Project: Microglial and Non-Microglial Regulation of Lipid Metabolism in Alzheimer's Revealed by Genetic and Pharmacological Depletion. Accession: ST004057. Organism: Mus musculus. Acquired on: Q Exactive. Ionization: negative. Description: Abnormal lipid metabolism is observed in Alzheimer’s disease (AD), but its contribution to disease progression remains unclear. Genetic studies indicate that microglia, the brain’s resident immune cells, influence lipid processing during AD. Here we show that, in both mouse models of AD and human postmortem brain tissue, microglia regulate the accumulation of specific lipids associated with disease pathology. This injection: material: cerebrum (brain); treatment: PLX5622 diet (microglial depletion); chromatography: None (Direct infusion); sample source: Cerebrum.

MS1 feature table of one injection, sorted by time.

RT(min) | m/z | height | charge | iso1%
1.75 | 649.277 | 4.5e4 | - | -
1.75 | 567.948 | 4.4e4 | - | -
1.75 | 812.442 | 4.1e4 | - | -
1.75 | 736.439 | 3.9e4 | - | -
1.75 | 580.279 | 3.5e4 | - | -
1.76 | 851.524 | 4.8e4 | - | -
1.76 | 830.589 | 4.2e4 | - | -
1.76 | 793.548 | 4.2e4 | - | -
1.76 | 696.335 | 4.1e4 | - | -
1.76 | 859.470 | 4.1e4 | - | -
1.76 | 867.504 | 4.0e4 | - | -
1.76 | 959.785 | 3.5e4 | - | -
1.76 | 809.934 | 3.4e4 | - | -
1.77 | 710.467 | 3.6e4 | - | -
1.78 | 870.619 | 3.3e4 | - | -
1.81 | 719.465 | 4.8e4 | - | -
1.81 | 802.514 | 4.6e4 | - | -
1.81 | 640.293 | 3.8e4 | - | -
1.81 | 584.354 | 4.5e4 | - | -
1.82 | 872.838 | 3.6e4 | - | -
1.84 | 599.362 | 4.6e4 | - | -
1.84 | 558.312 | 4.1e4 | - | -
1.84 | 667.322 | 3.4e4 | - | -
1.84 | 580.279 | 3.3e4 | - | -
1.84 | 594.961 | 3.0e4 | - | -
1.85 | 610.449 | 4.8e4 | - | -
1.85 | 858.925 | 4.8e4 | - | -
1.85 | 853.843 | 4.5e4 | - | -
1.85 | 944.541 | 4.5e4 | - | -
1.85 | 997.825 | 4.3e4 | - | -
1.85 | 617.945 | 4.2e4 | - | -
1.85 | 660.446 | 3.9e4 | - | -
1.85 | 660.386 | 3.6e4 | - | -
1.85 | 640.946 | 3.3e4 | - | -
1.86 | 900.857 | 3.6e4 | - | -
1.87 | 771.978 | 4.1e4 | - | -
1.87 | 808.663 | 3.8e4 | - | -
1.87 | 630.265 | 3.3e4 | - | -
1.88 | 617.329 | 5.2e4 | - | -
1.88 | 685.542 | 5.0e4 | - | -
1.88 | 593.448 | 4.6e4 | - | -
1.88 | 979.513 | 4.4e4 | - | -
1.88 | 954.839 | 4.0e4 | - | -
1.88 | 759.534 | 3.1e4 | - | -
1.88 | 956.920 | 4.6e4 | - | -
1.88 | 860.635 | 3.9e4 | - | -
1.88 | 823.579 | 3.6e4 | - | -
1.89 | 893.442 | 5.3e4 | - | -
1.89 | 812.578 | 5.1e4 | - | -
1.89 | 798.644 | 5.0e4 | - | -
1.89 | 740.940 | 4.8e4 | - | -
1.89 | 944.802 | 4.6e4 | - | -
1.89 | 771.476 | 4.3e4 | - | -
1.89 | 971.765 | 4.3e4 | - | -
1.90 | 860.523 | 4.5e4 | - | -
1.90 | 966.849 | 4.5e4 | - | -
1.90 | 784.511 | 4.5e4 | - | -
1.90 | 836.597 | 4.3e4 | - | -
1.90 | 990.922 | 4.2e4 | - | -
1.90 | 558.953 | 4.1e4 | - | -
1.90 | 845.537 | 3.5e4 | - | -
1.91 | 793.499 | 4.5e4 | - | -
1.91 | 659.275 | 4.1e4 | - | -
1.91 | 714.498 | 3.5e4 | - | -
1.91 | 857.570 | 3.5e4 | - | -
1.91 | 631.345 | 3.1e4 | - | -
1.92 | 787.566 | 5.3e4 | - | -
1.92 | 859.470 | 3.9e4 | - | -
1.92 | 758.932 | 3.0e4 | - | -
1.93 | 889.558 | 3.1e4 | - | -
1.94 | 588.322 | 4.8e4 | - | -
1.94 | 872.536 | 4.3e4 | - | -
1.94 | 812.442 | 4.2e4 | - | -
1.95 | 902.636 | 5.0e4 | - | -
1.95 | 689.393 | 5.0e4 | - | -
1.95 | 710.351 | 4.9e4 | - | -
1.95 | 685.515 | 4.8e4 | - | -
1.95 | 920.941 | 4.2e4 | - | -
1.95 | 746.486 | 3.9e4 | - | -
1.95 | 732.479 | 3.9e4 | - | -
1.95 | 790.478 | 3.8e4 | - | -
1.95 | 640.946 | 3.7e4 | - | -
1.95 | 675.399 | 3.7e4 | - | -
1.95 | 692.529 | 3.2e4 | - | -
1.95 | 841.531 | 4.1e4 | - | -
1.95 | 574.954 | 3.7e4 | - | -
1.97 | 990.922 | 4.4e4 | - | -
1.99 | 678.906 | 5.1e4 | - | -
1.99 | 723.454 | 4.3e4 | - | -
1.99 | 667.942 | 3.7e4 | - | -
1.99 | 660.446 | 2.9e4 | - | -
2.00 | 696.353 | 4.3e4 | - | -
2.02 | 784.510 | 3.1e4 | - | -
2.02 | 961.936 | 3.3e4 | - | -
2.03 | 966.849 | 4.4e4 | - | -
2.03 | 752.556 | 4.1e4 | - | -
2.03 | 857.571 | 3.8e4 | - | -
2.03 | 959.785 | 2.9e4 | - | -
2.04 | 771.476 | 4.3e4 | - | -
2.04 | 649.277 | 4.2e4 | - | -
2.04 | 657.532 | 4.1e4 | - | -
2.04 | 558.312 | 4.0e4 | - | -
2.04 | 667.347 | 3.6e4 | - | -
2.04 | 841.566 | 3.3e4 | - | -
2.04 | 820.947 | 3.2e4 | - | -
2.04 | 823.579 | 3.1e4 | - | -
2.04 | 605.246 | 3.0e4 | - | -
2.05 | 860.523 | 4.1e4 | - | -
2.05 | 871.531 | 4.1e4 | - | -
2.05 | 580.337 | 3.4e4 | - | -
2.05 | 943.417 | 3.3e4 | - | -
2.05 | 668.961 | 3.3e4 | - | -
2.05 | 645.387 | 3.1e4 | - | -
2.06 | 743.439 | 3.3e4 | - | -
2.06 | 682.475 | 3.3e4 | - | -
2.07 | 734.469 | 4.5e4 | - | -
2.07 | 875.926 | 4.3e4 | - | -
2.07 | 710.970 | 3.4e4 | - | -
2.08 | 869.950 | 3.4e4 | - | -
2.08 | 678.906 | 4.2e4 | - | -
2.09 | 610.955 | 4.1e4 | - | -
2.09 | 634.946 | 3.9e4 | - | -
2.09 | 558.953 | 3.8e4 | - | -
2.09 | 993.925 | 3.7e4 | - | -
2.10 | 865.569 | 5.3e4 | - | -
2.10 | 787.394 | 5.1e4 | - | -
2.10 | 689.394 | 4.9e4 | - | -
2.10 | 997.824 | 4.8e4 | - | -
2.10 | 830.589 | 4.4e4 | - | -
2.10 | 937.938 | 3.5e4 | - | -
2.11 | 835.487 | 4.5e4 | - | -
2.11 | 851.524 | 4.4e4 | - | -
2.11 | 949.504 | 4.1e4 | - | -
2.11 | 902.950 | 3.8e4 | - | -
2.13 | 793.499 | 3.5e4 | - | -
2.13 | 836.597 | 3.3e4 | - | -
2.14 | 846.525 | 3.9e4 | - | -
2.14 | 824.938 | 3.7e4 | - | -
2.15 | 834.567 | 5.2e4 | - | -
2.15 | 959.787 | 4.4e4 | - | -
2.15 | 902.636 | 4.3e4 | - | -
2.15 | 598.495 | 3.8e4 | - | -
2.15 | 762.346 | 3.6e4 | - | -
2.15 | 860.542 | 3.2e4 | - | -
2.15 | 639.298 | 4.8e4 | - | -
2.15 | 940.827 | 4.4e4 | - | -
2.15 | 711.978 | 3.9e4 | - | -
2.15 | 729.542 | 3.5e4 | - | -
2.18 | 823.579 | 3.8e4 | - | -
2.18 | 797.546 | 3.8e4 | - | -
2.21 | 809.935 | 3.6e4 | - | -
2.21 | 812.577 | 3.2e4 | - | -
2.22 | 937.938 | 5.0e4 | - | -
2.22 | 961.936 | 4.9e4 | - | -
2.22 | 593.407 | 4.6e4 | - | -
2.22 | 907.531 | 4.5e4 | - | -
2.22 | 785.489 | 4.3e4 | - | -
2.22 | 861.942 | 4.0e4 | - | -
2.22 | 558.953 | 4.0e4 | - | -
2.22 | 675.399 | 4.0e4 | - | -
2.22 | 647.463 | 3.9e4 | - | -
2.22 | 581.513 | 3.9e4 | - | -
2.22 | 630.958 | 3.9e4 | - | -
2.22 | 917.485 | 3.6e4 | - | -
2.22 | 869.951 | 3.6e4 | - | -
2.22 | 594.961 | 3.4e4 | - | -
2.22 | 820.947 | 3.4e4 | - | -
2.22 | 990.922 | 3.4e4 | - | -
2.22 | 858.925 | 5.2e4 | - | -
2.22 | 944.540 | 4.9e4 | - | -
2.22 | 598.495 | 4.2e4 | - | -
2.22 | 791.939 | 4.0e4 | - | -
2.22 | 558.312 | 3.7e4 | - | -
2.22 | 712.438 | 3.6e4 | - | -
2.22 | 826.549 | 2.7e4 | - | -
2.23 | 721.335 | 4.7e4 | - | -
2.24 | 588.322 | 3.8e4 | - | -
2.25 | 660.446 | 4.4e4 | - | -
2.25 | 806.528 | 3.1e4 | - | -
2.26 | 860.635 | 5.1e4 | - | -
2.26 | 724.448 | 4.5e4 | - | -
2.26 | 823.579 | 4.2e4 | - | -
2.26 | 682.475 | 3.9e4 | - | -
2.26 | 855.462 | 3.6e4 | - | -
2.26 | 793.500 | 3.1e4 | - | -
2.26 | 771.978 | 3.0e4 | - | -
2.27 | 693.442 | 5.3e4 | - | -
2.27 | 834.566 | 5.1e4 | - | -
2.27 | 860.523 | 5.0e4 | - | -
2.27 | 772.395 | 4.8e4 | - | -
2.27 | 795.515 | 4.3e4 | - | -
2.27 | 758.932 | 4.2e4 | - | -
2.27 | 623.526 | 3.9e4 | - | -
2.27 | 741.166 | 3.8e4 | - | -
2.27 | 866.588 | 3.7e4 | - | -
2.27 | 591.949 | 3.2e4 | - | -
2.29 | 774.497 | 4.1e4 | - | -
2.29 | 593.448 | 4.6e4 | - | -
2.30 | 969.943 | 3.4e4 | - | -
2.30 | 918.945 | 2.6e4 | - | -
